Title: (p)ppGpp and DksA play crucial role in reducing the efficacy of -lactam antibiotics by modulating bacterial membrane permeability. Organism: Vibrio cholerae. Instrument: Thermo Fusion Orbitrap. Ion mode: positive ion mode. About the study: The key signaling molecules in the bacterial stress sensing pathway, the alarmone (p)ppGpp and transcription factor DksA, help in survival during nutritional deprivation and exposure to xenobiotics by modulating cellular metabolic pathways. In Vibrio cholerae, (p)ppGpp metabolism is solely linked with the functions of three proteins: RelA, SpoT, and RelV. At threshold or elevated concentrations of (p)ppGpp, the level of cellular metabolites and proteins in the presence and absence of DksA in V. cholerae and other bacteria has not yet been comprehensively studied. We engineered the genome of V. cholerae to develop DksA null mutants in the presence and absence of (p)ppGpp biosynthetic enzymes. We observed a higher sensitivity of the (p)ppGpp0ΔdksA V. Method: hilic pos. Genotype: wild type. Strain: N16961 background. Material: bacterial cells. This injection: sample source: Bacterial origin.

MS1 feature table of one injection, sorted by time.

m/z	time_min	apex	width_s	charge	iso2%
163.075	19.65	4.1e4	9	-	-
343.154	19.65	3.9e4	7	-	-
408.368	19.65	3.9e4	9	-	-
307.190	19.65	3.2e4	11	-	-
208.170	19.65	3.2e4	12	-	-
150.113	19.65	3.0e4	178	-	-
352.321	19.65	2.5e4	9	-	-
360.181	19.65	2.5e4	9	-	-
210.185	19.65	2.2e4	12	-	-
507.228	19.65	1.9e4	7	-	-
381.110	19.65	1.8e4	9	-	-
364.342	19.65	1.7e4	16	-	-
404.956	19.65	1.6e4	11	-	-
237.196	19.65	1.5e4	14	-	-
331.131	19.65	1.5e4	7	-	-
306.300	19.65	1.3e4	32	-	-
699.007	19.65	1.3e4	7	-	-
458.384	19.65	1.0e4	12	-	-
336.326	19.65	1.0e4	9	-	-
310.310	19.65	9.1e3	11	-	-
356.316	19.65	9.0e3	9	-	-
174.078	19.65	7.3e3	23	-	-
372.830	19.65	7.1e3	227	-	-
376.260	19.65	7.1e3	28	-	-
338.342	19.68	6.7e4	16	1	-
253.980	19.68	4.5e4	12	-	-
388.342	19.68	3.2e4	20	1	-
414.406	19.68	3.0e4	14	1	-
422.303	19.68	2.4e4	18	1	-
442.400	19.68	2.1e4	14	-	-
88.022	19.68	2.0e4	11	-	-
402.956	19.68	1.5e4	9	-	-
425.305	19.68	1.4e4	9	-	-
701.006	19.68	1.3e4	7	-	-
148.025	19.68	1.2e4	9	-	-
269.027	19.68	1.1e4	7	-	-
300.290	19.68	1.1e4	9	-	-
311.164	19.68	1.0e4	12	-	-
320.316	19.68	9.4e3	12	-	-
113.082	19.68	8.3e3	64	-	-
110.071	19.68	8.3e3	91	-	-
282.279	19.68	8.3e3	7	-	-
390.277	19.68	8.2e3	7	-	-
69.045	19.68	8.1e3	87	-	-
194.104	19.68	7.7e3	37	-	-
367.238	19.71	6.6e4	11	1	-
125.107	19.71	5.3e4	21	-	-
394.308	19.71	5.1e4	12	1	-
384.347	19.71	5.1e4	14	1	-
429.240	19.71	4.7e4	12	-	-
409.272	19.71	3.7e4	14	1	-
191.104	19.71	2.5e4	36	-	-
359.983	19.71	2.2e4	18	-	-
362.974	19.71	1.8e4	18	-	-
457.272	19.71	1.1e4	34	-	-
399.347	19.71	9.0e3	14	-	-
151.123	19.71	7.6e3	21	-	-
179.997	19.71	6.8e3	16	-	-
98.071	19.74	2.3e4	66	-	-
384.772	19.74	1.5e4	12	-	-
235.123	19.74	1.2e4	7	-	-
224.107	19.74	9.6e3	9	-	-
243.183	19.74	7.5e3	12	-	-
531.408	19.77	3.1e4	18	-	-
427.378	19.77	1.8e4	30	1	-
447.347	19.77	1.3e4	20	-	-
122.097	19.77	1.3e4	23	-	-
569.364	19.77	1.2e4	21	-	-
170.129	19.77	9.1e3	14	-	-
306.243	19.77	6.8e3	112	-	-
145.134	19.77	6.4e3	9	-	-
144.102	19.77	5.6e3	25	-	-
353.222	19.80	5.2e4	14	1	-
170.154	19.80	1.4e4	20	-	-
716.522	19.80	9.7e3	23	-	-
156.138	19.80	7.2e3	23	-	-
444.405	19.83	1.6e4	25	-	-
462.361	19.83	1.6e4	23	-	-
269.100	19.83	1.2e4	39	-	-
334.790	19.83	6.9e3	46	-	-
690.507	19.85	2.2e4	21	-	-
532.411	19.85	9.6e3	20	-	-
274.827	19.85	6.1e3	30	-	-
288.290	19.88	2.7e4	21	-	-
237.233	19.88	2.1e4	12	-	-
97.076	19.88	1.6e4	37	-	-
169.076	19.88	1.4e4	12	-	-
483.291	19.88	1.1e4	23	-	-
223.217	19.91	1.9e4	11	-	-
380.707	19.91	7.9e3	59	-	-
96.045	19.91	7.1e3	12	-	-
212.842	19.91	5.9e3	14	-	-
512.577	19.91	5.7e3	16	-	-
312.761	19.91	5.6e3	25	-	-
456.632	19.91	5.5e3	14	-	-
663.454	19.94	7.2e4	20	1	13
721.507	19.94	6.1e4	25	1	19
701.410	19.94	2.7e4	25	1	-
167.154	19.94	2.6e4	23	-	-
111.092	19.94	2.2e4	50	-	-
209.201	19.94	2.0e4	11	-	-
269.814	19.94	9.8e3	101	-	-
611.185	19.94	8.6e3	55	-	-
537.395	19.94	8.5e3	30	-	-
691.510	19.94	8.2e3	25	-	-
394.655	19.94	7.4e3	48	-	-
323.299	19.94	5.4e3	32	-	-
515.413	19.97	4.0e4	20	1	-
318.725	19.97	2.8e4	114	-	-
482.656	19.97	6.2e3	18	-	-
274.274	20.00	1.9e4	14	-	-
573.466	20.00	1.9e4	18	-	-
558.585	20.00	8.0e3	48	-	-
133.134	20.00	7.3e3	75	-	-
84.045	20.00	7.2e3	30	-	-
534.559	20.00	6.9e3	82	-	-
140.115	20.00	6.3e3	66	-	-
282.279	20.00	6.2e3	37	-	-
352.762	20.00	5.8e3	46	-	-
139.123	20.03	5.1e4	28	-	-
153.139	20.03	2.6e4	25	-	-
684.203	20.03	2.4e4	43	-	-
343.746	20.03	7.6e3	62	-	-
546.653	20.03	7.1e3	44	-	-
612.183	20.03	6.8e3	9	-	-
694.374	20.03	5.7e3	14	-	-
386.694	20.06	1.0e4	91	-	-
426.694	20.06	9.1e3	151	-	-
600.520	20.06	8.4e3	30	-	-
538.163	20.06	6.4e3	18	-	-
202.180	20.09	4.3e4	55	1	-
544.656	20.09	6.5e3	16	-	-
145.134	20.09	6.2e3	23	-	-
324.740	20.12	2.3e4	78	-	-
685.203	20.12	1.5e4	30	1	-
364.733	20.12	9.4e3	76	-	-
294.790	20.12	7.9e3	46	-	-
207.159	20.12	6.7e3	43	-	-
236.831	20.12	6.6e3	39	-	-
436.647	20.12	6.3e3	25	-	-
69.045	20.12	6.3e3	20	-	-
376.684	20.15	1.7e4	78	-	-
366.731	20.15	9.1e3	66	-	-
476.600	20.15	7.4e3	53	-	-
163.123	20.18	1.9e4	20	-	-
384.696	20.18	1.8e4	110	-	-
398.673	20.18	1.5e4	83	-	-
628.551	20.18	1.2e4	27	1	-
442.655	20.18	7.6e3	25	-	-
212.842	20.18	7.5e3	14	-	-
221.111	20.21	3.4e4	14	-	-
758.222	20.21	2.7e4	36	1	47
144.138	20.21	2.1e4	46	-	-
532.562	20.21	7.2e3	83	-	-
520.630	20.21	7.2e3	46	-	-
289.237	20.21	5.9e3	28	-	-
656.582	20.24	9.7e3	43	-	-
372.746	20.24	9.4e3	98	-	-
242.795	20.27	4.2e4	163	-	-
450.616	20.27	9.1e3	66	-	-
460.626	20.27	8.1e3	75	-	-
286.777	20.27	8.1e3	103	-	-
136.105	20.27	7.9e3	98	-	-
99.055	20.27	6.6e3	27	-	-
458.629	20.30	1.1e4	99	-	-
424.697	20.30	9.8e3	83	-	-
408.723	20.30	8.4e3	62	-	-
292.798	20.30	7.8e3	55	-	-
292.793	20.30	7.5e3	115	-	-
456.632	20.30	7.5e3	34	-	-
677.511	20.30	6.9e3	25	-	-
834.239	20.30	6.4e3	36	-	-
73.065	20.30	5.5e3	20	-	-
320.722	20.33	1.2e4	96	-	-
402.668	20.33	1.2e4	94	-	-
129.139	20.33	6.4e3	87	-	-
316.727	20.36	2.4e4	115	-	-
368.722	20.36	9.3e3	51	-	-
360.709	20.36	7.4e3	69	-	-
833.241	20.36	6.4e3	28	-	-
170.859	20.36	6.4e3	69	-	-
244.792	20.39	3.0e4	112	-	-
684.614	20.39	6.7e3	41	-	-
512.577	20.39	6.7e3	66	-	-
258.279	20.42	3.0e4	12	-	-
392.658	20.42	1.3e4	92	-	-
304.300	20.42	1.2e4	34	-	-
562.627	20.42	7.6e3	55	-	-
312.762	20.42	7.3e3	12	-	-
122.097	20.42	6.6e3	60	-	-
253.840	20.42	5.7e3	14	-	-
302.751	20.45	2.4e4	108	-	-
832.240	20.45	1.3e4	34	-	-
536.603	20.45	7.9e3	66	-	-
330.949	20.45	7.5e3	16	-	-
249.196	20.45	6.3e3	14	-	-
553.560	20.45	6.2e3	23	-	-
115.088	20.45	6.2e3	18	-	-
570.536	20.45	6.0e3	23	-	-
658.510	20.45	5.8e3	7	-	-
358.712	20.45	5.8e3	32	-	-
448.619	20.45	5.7e3	41	-	-
548.536	20.45	5.5e3	16	-	-
168.862	20.48	2.1e4	186	-	-
400.671	20.48	1.9e4	82	-	-
284.780	20.48	7.6e3	75	-	-
107.086	20.48	6.9e3	123	-	-
289.237	20.48	6.7e3	41	-	-
300.753	20.51	2.3e4	117	-	-
328.736	20.51	8.9e3	119	-	-
474.603	20.51	8.3e3	98	-	-
186.222	20.51	5.6e3	16	-	-
329.770	20.51	5.5e3	39	-	-
374.686	20.54	1.4e4	91	-	-
136.112	20.54	5.5e3	25	-	-
334.112	20.57	2.1e4	12	-	-
268.238	20.57	1.7e4	16	-	-
203.081	20.57	7.8e3	107	-	-
138.920	20.57	7.5e3	30	-	-
434.642	20.57	5.9e3	16	-	-
247.181	20.59	1.8e4	20	-	-
133.086	20.59	6.9e3	140	-	-
327.772	20.59	6.0e3	53	-	-
254.223	20.62	3.1e4	18	-	-
113.071	20.62	7.7e3	107	-	-
436.647	20.62	6.4e3	55	-	-
72.045	20.62	5.6e3	12	-	-
246.790	20.65	1.0e4	98	-	-
227.212	20.65	7.8e3	14	-	-
292.793	20.65	6.6e3	28	-	-
366.725	20.65	6.0e3	12	-	-
157.134	20.65	5.7e3	14	-	-
378.681	20.68	9.9e3	108	-	-
372.319	20.68	7.4e3	28	-	-
213.196	20.71	1.5e4	20	-	-
304.748	20.71	1.3e4	119	-	-
200.184	20.71	8.9e3	160	-	-
213.207	20.71	8.7e3	96	-	-
240.207	20.74	2.7e4	20	-	-
209.201	20.74	6.6e3	18	-	-
276.832	20.74	5.5e3	14	-	-
157.170	20.80	1.0e4	21	-	-
230.810	20.80	6.9e3	66	-	-
361.981	20.80	6.3e3	16	-	-
292.798	20.80	6.0e3	14	-	-
390.660	20.86	1.2e4	96	-	-
226.191	20.89	5.8e4	28	1	-
212.118	20.89	1.0e4	36	-	-
570.536	20.92	6.7e3	11	-	-
568.538	20.92	5.6e3	14	-	-
182.190	20.95	2.0e4	16	-	-
145.134	20.95	8.3e3	36	-	-
330.949	20.95	7.0e3	64	-	-
138.920	20.95	6.4e3	21	-	-
185.148	20.95	6.3e3	34	-	-
226.159	20.95	5.6e3	37	-	-
403.111	20.95	5.6e3	37	-	-
185.165	20.98	2.4e4	36	-	-
768.307	20.98	7.6e3	50	-	-
179.154	20.98	6.6e3	14	-	-
153.139	20.98	6.4e3	44	-	-
413.217	21.01	6.0e3	23	-	-
155.118	21.01	5.8e3	28	-	-
212.176	21.04	2.7e4	43	-	-
206.154	21.04	1.1e4	36	-	-
184.181	21.04	7.9e3	140	-	-
663.435	21.04	6.8e3	107	-	-
631.487	21.04	6.4e3	12	-	-
538.163	21.10	5.5e3	25	-	-
388.731	21.13	8.0e3	140	-	-
382.670	21.13	7.2e3	60	-	-
140.115	21.13	6.7e3	9	-	-
282.279	21.13	6.3e3	92	-	-
434.313	21.16	9.4e3	32	-	-
332.331	21.16	6.4e3	18	-	-
448.687	21.16	6.4e3	21	-	-
690.507	21.16	6.3e3	25	-	-
155.154	21.19	1.3e4	27	-	-
198.160	21.19	8.3e3	78	-	-
629.489	21.22	8.8e3	101	-	-
192.175	21.22	7.6e3	110	-	-
712.345	21.22	6.3e3	28	-	-
145.134	21.22	6.3e3	46	-	-
106.065	21.22	5.8e3	36	-	-
110.071	21.22	5.8e3	23	-	-
502.244	21.22	5.7e3	14	-	-
246.160	21.25	7.5e3	25	-	-
403.697	21.28	5.6e3	80	-	-
316.796	21.30	6.9e3	32	-	-
407.692	21.30	6.0e3	27	-	-
690.507	21.33	8.4e3	23	-	-
567.536	21.33	8.3e3	103	-	-
191.118	21.33	6.9e3	43	-	-
275.801	21.33	5.9e3	32	-	-
464.661	21.36	7.1e3	101	-	-
766.310	21.36	6.7e3	60	-	-
232.145	21.39	8.5e3	52	-	-
722.509	21.39	6.4e3	25	-	-
192.138	21.42	2.2e4	39	-	-
179.064	21.42	7.1e3	176	-	-
390.729	21.45	7.3e3	108	-	-
205.086	21.45	6.9e3	60	-	-
414.215	21.48	6.4e3	25	-	-
157.134	21.51	9.2e3	50	-	-
394.347	21.51	7.4e3	21	-	-
627.492	21.51	7.2e3	23	-	-
306.300	21.51	6.4e3	9	-	-
994.099	21.51	5.6e3	16	-	-
178.123	21.54	5.0e4	55	-	-
367.705	21.54	7.4e3	108	-	-
155.118	21.54	6.7e3	27	-	-
118.065	21.54	6.1e3	48	-	-
372.758	21.54	5.6e3	30	-	-
934.269	21.57	5.6e3	18	-	-
631.487	21.63	6.2e3	14	-	-
553.560	21.66	9.0e3	121	-	-
248.186	21.66	6.1e3	9	-	-
289.237	21.66	5.6e3	18	-	-
721.393	21.69	8.8e3	80	-	-
114.066	21.75	6.7e3	18	-	-
911.342	21.78	6.3e3	28	-	-
190.823	21.81	9.9e3	179	-	-
388.342	21.81	7.1e3	16	-	-
136.112	21.81	5.7e3	23	-	-
144.121	21.84	1.0e4	99	-	-
674.406	21.84	6.1e3	11	-	-
267.172	21.84	5.5e3	18	-	-
712.345	21.87	8.4e3	32	-	-
381.217	21.87	6.1e3	30	-	-
184.144	21.90	5.8e4	126	1	-
329.173	21.90	5.8e3	28	-	-
706.353	21.90	5.6e3	21	-	-
357.240	21.90	5.5e3	7	-	-
178.134	21.93	2.4e4	27	-	-
701.409	21.93	8.4e3	34	-	-
557.554	21.93	5.5e3	18	-	-
86.097	21.96	6.3e3	14	-	-
438.631	21.96	6.1e3	32	-	-
146.081	21.99	5.7e3	25	-	-
606.465	22.02	7.5e3	99	-	-
361.982	22.02	6.6e3	41	-	-
976.128	22.05	8.5e3	60	-	-
403.111	22.05	6.1e3	32	-	-
106.065	22.05	5.6e3	27	-	-
110.060	22.07	5.6e3	18	-	-
799.743	22.10	7.5e3	23	-	-
116.107	22.10	6.7e3	30	-	-
140.107	22.10	5.4e3	36	-	-
128.143	22.13	2.6e4	36	-	-
974.130	22.13	7.4e3	48	-	-
372.319	22.13	6.5e3	20	-	-
250.779	22.13	6.2e3	20	-	-
407.692	22.13	5.7e3	12	-	-
434.313	22.16	9.6e3	9	-	-
268.831	22.16	5.5e3	9	-	-
115.088	22.19	5.8e3	25	-	-
888.415	22.19	5.8e3	41	-	-
955.198	22.22	6.6e3	25	-	-
274.246	22.22	5.6e3	11	-	-
139.050	22.25	6.5e3	50	-	-
698.369	22.25	5.5e3	16	-	-
721.393	22.28	7.5e3	27	-	-
932.271	22.34	7.3e3	41	-	-
803.737	22.34	6.9e3	44	-	-
110.021	22.34	5.9e3	16	-	-
127.087	22.34	5.6e3	12	-	-
909.345	22.43	7.0e3	11	-	-
458.600	22.43	6.2e3	30	-	-
248.186	22.46	6.1e3	41	-	-
123.941	22.49	5.5e3	12	-	-
217.107	22.52	6.2e3	59	-	-
101.096	22.55	6.3e3	14	-	-
685.204	22.58	9.5e3	18	-	-
114.066	22.58	5.5e3	25	-	-
768.307	22.64	7.2e3	53	-	-
477.630	22.64	6.1e3	16	-	-
556.275	22.67	7.9e3	43	-	-
526.431	22.67	5.9e3	27	-	-
409.272	22.70	6.6e3	71	-	-
994.099	22.70	5.9e3	64	-	-
226.159	22.76	6.1e3	69	-	-
467.168	22.84	5.7e3	16	-	-
